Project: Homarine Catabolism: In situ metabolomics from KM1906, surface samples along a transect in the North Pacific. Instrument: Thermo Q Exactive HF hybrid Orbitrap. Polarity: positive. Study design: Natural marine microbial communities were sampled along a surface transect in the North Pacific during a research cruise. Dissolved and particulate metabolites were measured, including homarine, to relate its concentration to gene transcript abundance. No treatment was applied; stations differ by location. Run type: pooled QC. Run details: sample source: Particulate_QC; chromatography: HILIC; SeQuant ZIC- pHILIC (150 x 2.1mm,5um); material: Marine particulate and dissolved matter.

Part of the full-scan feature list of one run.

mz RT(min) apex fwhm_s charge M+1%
420.551 10.74 4.5e5 65 - -
500.055 10.74 3.0e5 51 - -
179.041 10.76 1.4e6 89 - -
344.041 10.76 3.1e5 82 - -
393.050 10.77 1.4e6 81 - -
175.108 10.77 2.9e5 12 - -
347.145 10.79 1.2e6 12 - -
287.044 10.79 8.0e5 80 - -
162.076 10.79 3.9e5 15 - -
714.566 10.79 3.7e5 25 1 67
611.054 10.79 2.9e5 72 - -
289.041 10.79 2.8e5 69 - -
471.557 10.79 2.7e5 51 - -
252.144 10.80 2.7e7 11 1 10
712.068 10.80 3.1e6 75 - -
499.057 10.80 3.1e6 86 - -
552.060 10.80 2.8e6 76 - -
550.063 10.80 1.2e6 75 - -
718.059 10.80 8.8e5 72 - -
419.552 10.80 6.1e5 67 - -
446.054 10.82 3.2e6 86 - -
94.546 10.82 4.1e5 9 - -
74.097 10.83 5.3e6 9 1 5
448.051 10.83 2.1e6 83 - -
336.053 10.83 1.7e6 89 - -
607.061 10.83 1.2e6 77 - -
609.058 10.83 7.5e5 71 - -
662.061 10.83 7.2e5 81 - -
181.038 10.83 4.9e5 82 - -
712.568 10.83 3.5e5 33 - -
713.567 10.83 3.3e5 40 - -
557.053 10.83 3.3e5 64 - -
714.065 10.85 3.5e6 73 - -
338.050 10.85 3.4e6 89 - -
340.047 10.85 2.9e6 89 - -
444.057 10.85 2.8e6 85 - -
553.059 10.85 2.5e6 72 - -
554.057 10.85 2.5e6 76 - -
497.060 10.85 2.4e6 82 - -
716.062 10.85 1.9e6 79 - -
551.062 10.85 1.7e6 66 - -
721.055 10.85 1.2e6 87 - -
605.063 10.85 1.2e6 76 - -
395.048 10.85 6.9e5 73 - -
365.550 10.85 3.1e5 61 - -
549.065 10.85 2.9e5 65 - -
176.092 10.86 1.6e6 13 1 7
603.066 10.86 6.2e5 73 1 62
417.555 10.86 4.4e5 51 - -
364.552 10.86 3.1e5 52 - -
120.066 10.86 3.0e5 19 - -
553.558 10.86 2.7e5 34 - -
339.048 10.88 4.8e5 72 - -
473.554 10.88 2.6e5 31 - -
164.960 10.89 4.3e5 28 - -
285.047 10.91 1.2e6 81 - -
442.060 10.91 1.0e6 86 1 19
153.984 10.91 3.0e5 41 - -
713.067 10.92 2.1e7 87 - -
711.070 10.92 1.7e7 87 - -
715.064 10.92 1.6e7 87 - -
717.061 10.92 9.1e6 87 - -
709.073 10.92 8.4e6 89 - -
719.058 10.92 3.8e6 87 1 7
707.076 10.92 2.1e6 86 - -
177.044 10.92 1.4e6 88 - -
391.053 10.92 1.4e6 77 - -
555.056 10.92 1.3e6 62 - -
342.044 10.92 1.2e6 81 - -
418.554 10.92 6.0e5 55 - -
95.044 10.92 4.8e5 65 - -
269.125 10.92 3.5e5 7 - -
115.123 10.92 2.8e5 7 - -
416.556 10.92 2.7e5 10 - -
711.570 10.92 2.6e5 33 - -
421.549 10.94 3.8e5 22 - -
104.107 10.95 1.1e8 5 1 6
179.074 10.95 1.6e7 14 1 8
117.055 10.95 1.6e6 14 1 7
105.104 10.95 3.6e5 6 - -
60.082 10.97 4.9e5 5 - -
193.053 10.98 3.6e6 12 1 7
156.978 10.98 4.0e5 42 - -
166.957 11.00 4.6e5 27 - -
205.987 11.00 2.8e5 27 - -
121.068 11.01 3.4e6 5 1 9
194.010 11.01 3.0e6 47 1 11
198.004 11.01 6.4e5 34 - -
201.123 11.01 4.7e5 8 - -
101.108 11.01 3.9e5 8 - -
94.546 11.01 3.5e5 15 - -
170.958 11.01 2.8e5 32 - -
152.983 11.03 1.9e6 47 - -
156.984 11.03 1.7e6 36 - -
154.980 11.03 1.7e6 43 - -
198.011 11.03 1.2e6 35 1 6
158.981 11.03 6.3e5 25 - -
170.994 11.03 6.0e5 47 - -
172.991 11.03 5.4e5 35 - -
168.961 11.03 4.3e5 38 - -
209.987 11.03 4.1e5 25 - -
207.984 11.03 2.6e5 44 - -
115.958 11.05 7.9e5 33 - -
289.930 11.05 6.6e5 7 1 22
287.932 11.05 3.7e5 8 1 26
174.995 11.05 2.7e5 15 - -
211.984 11.05 2.6e5 14 - -
126.022 11.06 3.4e6 9 - -
141.007 11.06 2.8e6 9 1 4
99.980 11.06 2.7e5 8 - -
245.113 11.08 1.1e7 11 1 11
182.033 11.08 4.6e6 9 1 11
159.017 11.08 7.9e5 7 1 12
230.045 11.08 4.9e5 5 - -
142.007 11.08 3.5e5 9 - -
189.018 11.08 2.8e5 5 - -
132.077 11.09 6.9e6 10 1 4
269.105 11.09 3.8e6 9 1 10
157.074 11.09 1.7e6 11 1 6
90.056 11.09 1.5e6 7 1 3
198.997 11.09 6.5e5 5 1 22
206.102 11.09 5.7e5 6 1 10
156.077 11.09 4.2e5 9 - -
240.023 11.09 3.4e5 17 - -
214.975 11.09 3.0e5 6 - -
93.074 11.11 1.5e6 6 1 4
303.119 11.11 1.2e6 6 1 14
114.092 11.11 5.9e5 14 - -
111.069 11.11 5.7e5 10 - -
142.052 11.12 6.1e5 172 1 11
199.042 11.12 5.8e5 25 - -
97.992 11.14 3.9e6 172 1 3
84.045 11.14 5.8e5 4 - -
84.012 11.14 4.2e5 171 - -
94.546 11.14 3.5e5 12 - -
209.048 11.15 8.1e6 9 1 8
123.041 11.17 3.2e7 171 1 4
164.067 11.17 1.5e7 171 1 3
141.051 11.17 4.9e6 173 - -
139.018 11.17 4.2e6 17 - -
124.041 11.17 4.1e6 171 1 5
165.068 11.17 1.6e6 171 1 10
183.029 11.17 9.3e5 25 - -
60.065 11.17 8.4e5 25 - -
239.022 11.17 5.9e5 18 - -
241.019 11.17 3.0e5 18 - -
227.018 11.17 2.6e5 20 - -
60.058 11.17 2.6e5 23 - -
258.110 11.18 2.0e7 12 1 9
143.049 11.18 7.5e5 173 - -
313.000 11.18 5.7e5 19 - -
321.106 11.18 3.6e5 11 1 21
102.022 11.18 2.8e5 171 - -
231.983 11.18 2.7e5 18 - -
181.031 11.20 3.2e6 21 - -
197.009 11.20 1.1e6 167 - -
155.982 11.20 9.2e5 21 - -
158.015 11.20 3.8e5 21 - -
269.011 11.20 3.7e5 20 - -
147.076 11.21 1.4e7 8 1 5
130.050 11.21 7.7e6 8 1 6
282.118 11.21 2.0e6 8 1 10
286.113 11.21 1.2e6 8 1 9
225.021 11.21 7.9e5 25 - -
122.007 11.21 3.8e5 62 - -
84.045 11.23 1.8e6 8 1 6
120.066 11.23 6.4e5 8 - -
171.077 11.23 2.7e5 8 - -
333.129 11.24 1.3e7 9 1 14
137.063 11.24 3.6e5 19 - -
82.014 11.26 2.4e6 171 - -
140.004 11.26 5.0e5 21 - -
180.045 11.28 4.8e5 172 - -
133.061 11.29 3.7e5 8 - -
83.015 11.29 3.4e5 172 - -
118.087 11.30 1.1e6 176 - -
309.041 11.30 7.1e5 171 - -
318.112 11.30 3.2e5 169 - -
275.071 11.38 6.0e6 12 1 9
106.050 11.40 4.2e5 5 - -
106.050 11.44 4.3e5 5 - -
94.546 11.44 3.6e5 33 - -
296.046 11.47 1.3e6 104 - -
265.004 11.47 2.8e5 122 - -
146.093 11.47 2.6e5 13 - -
171.113 11.49 3.3e5 163 - -
216.063 11.57 7.1e5 13 1 6
92.037 11.58 5.9e5 7 - -
88.076 11.60 3.2e5 86 - -
90.056 11.61 2.8e6 13 1 3
360.150 11.64 4.3e5 14 1 13
377.133 11.64 2.7e5 12 1 19
372.191 11.66 1.6e6 12 - -
377.146 11.66 1.3e6 14 - -
353.056 11.66 8.6e5 26 - -
365.106 11.67 3.7e5 16 1 16
86.061 11.69 5.7e5 15 - -
104.071 11.70 3.1e6 14 1 6
92.037 11.70 5.9e5 43 - -
87.045 11.70 4.1e5 12 - -
